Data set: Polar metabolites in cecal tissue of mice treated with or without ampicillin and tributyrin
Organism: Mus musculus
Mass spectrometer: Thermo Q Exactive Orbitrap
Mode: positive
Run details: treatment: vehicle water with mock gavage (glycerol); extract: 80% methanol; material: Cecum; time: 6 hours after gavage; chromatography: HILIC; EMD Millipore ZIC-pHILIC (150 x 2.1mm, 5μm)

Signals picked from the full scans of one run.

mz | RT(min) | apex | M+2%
110.071 | 9.80 | 6.2e4 | -
196.097 | 9.80 | 5.3e4 | -
109.076 | 9.80 | 5.2e4 | -
343.190 | 9.80 | 5.1e4 | -
112.076 | 9.80 | 5.1e4 | -
182.060 | 9.80 | 4.6e4 | -
166.107 | 9.80 | 4.5e4 | -
212.104 | 9.84 | 7.6e5 | -
209.092 | 9.84 | 1.8e5 | -
226.119 | 9.84 | 1.3e5 | -
117.066 | 9.84 | 5.9e4 | -
618.306 | 9.84 | 3.7e5 | 6
258.108 | 9.87 | 2.2e5 | -
69.070 | 9.87 | 2.0e5 | -
156.066 | 9.87 | 1.3e5 | -
91.107 | 9.87 | 1.3e5 | -
370.233 | 9.87 | 1.2e5 | -
132.077 | 9.87 | 6.0e4 | -
217.118 | 9.90 | 6.7e5 | -
289.139 | 9.90 | 5.7e5 | -
144.102 | 9.90 | 5.1e5 | -
138.116 | 9.90 | 4.9e5 | -
376.102 | 9.90 | 2.9e5 | -
243.134 | 9.90 | 1.2e5 | -
133.099 | 9.90 | 1.2e5 | -
100.039 | 9.90 | 1.0e5 | -
180.146 | 9.90 | 8.6e4 | -
138.122 | 9.90 | 8.4e4 | -
408.311 | 9.90 | 7.4e4 | -
311.121 | 9.90 | 7.0e4 | -
297.084 | 9.90 | 5.8e4 | -
74.087 | 9.90 | 5.7e4 | -
159.076 | 9.90 | 5.7e4 | -
115.086 | 9.90 | 5.4e4 | -
506.279 | 9.91 | 2.3e5 | 3
620.347 | 9.91 | 5.2e4 | -
83.060 | 9.93 | 3.0e5 | -
340.103 | 9.93 | 1.6e5 | -
194.102 | 9.93 | 1.2e5 | -
373.273 | 9.93 | 7.8e4 | -
209.128 | 9.93 | 6.8e4 | -
173.092 | 9.93 | 5.4e4 | -
173.137 | 9.93 | 4.8e4 | -
587.190 | 9.94 | 8.6e4 | 5
170.081 | 9.96 | 4.4e5 | -
222.097 | 9.96 | 3.0e5 | -
138.091 | 9.96 | 7.9e4 | -
174.076 | 9.96 | 6.6e4 | -
105.067 | 9.96 | 5.6e4 | -
111.092 | 9.96 | 5.0e4 | -
123.941 | 9.96 | 5.0e4 | -
144.158 | 9.96 | 4.6e4 | -
107.967 | 10.00 | 7.6e4 | -
640.288 | 10.00 | 5.3e4 | 7
245.186 | 10.03 | 5.3e4 | -
174.112 | 10.06 | 5.1e5 | -
148.060 | 10.06 | 1.5e5 | -
130.061 | 10.06 | 1.0e5 | -
325.161 | 10.06 | 8.8e4 | -
88.050 | 10.06 | 7.8e4 | -
165.055 | 10.06 | 6.6e4 | -
225.116 | 10.06 | 5.9e4 | -
138.066 | 10.06 | 5.6e4 | -
269.107 | 10.06 | 5.0e4 | -
279.134 | 10.06 | 4.7e4 | -
146.081 | 10.09 | 7.2e5 | -
90.055 | 10.09 | 7.0e5 | -
166.086 | 10.09 | 5.9e5 | -
101.107 | 10.09 | 5.3e5 | -
144.982 | 10.09 | 5.3e5 | -
180.032 | 10.09 | 3.9e5 | -
84.044 | 10.09 | 3.9e5 | -
116.107 | 10.09 | 2.8e5 | -
145.049 | 10.09 | 1.9e5 | -
203.103 | 10.09 | 1.6e5 | -
125.071 | 10.09 | 1.3e5 | -
127.050 | 10.09 | 1.2e5 | -
298.097 | 10.09 | 1.1e5 | -
229.118 | 10.09 | 1.1e5 | -
111.055 | 10.09 | 1.1e5 | -
226.180 | 10.09 | 9.5e4 | -
168.090 | 10.09 | 7.5e4 | -
290.135 | 10.09 | 6.5e4 | -
185.092 | 10.09 | 6.4e4 | -
230.175 | 10.09 | 4.8e4 | -
205.118 | 10.09 | 4.7e4 | -
128.082 | 10.09 | 4.6e4 | -
255.145 | 10.09 | 4.5e4 | -
462.289 | 10.10 | 9.6e4 | -
224.113 | 10.12 | 8.0e5 | -
150.112 | 10.12 | 7.0e5 | -
276.196 | 10.12 | 4.3e5 | -
173.128 | 10.12 | 3.9e5 | -
88.039 | 10.12 | 2.6e5 | -
146.980 | 10.12 | 2.3e5 | -
246.095 | 10.12 | 2.1e5 | -
208.064 | 10.12 | 2.0e5 | -
162.112 | 10.12 | 1.5e5 | -
308.091 | 10.12 | 1.1e5 | -
256.165 | 10.12 | 1.0e5 | -
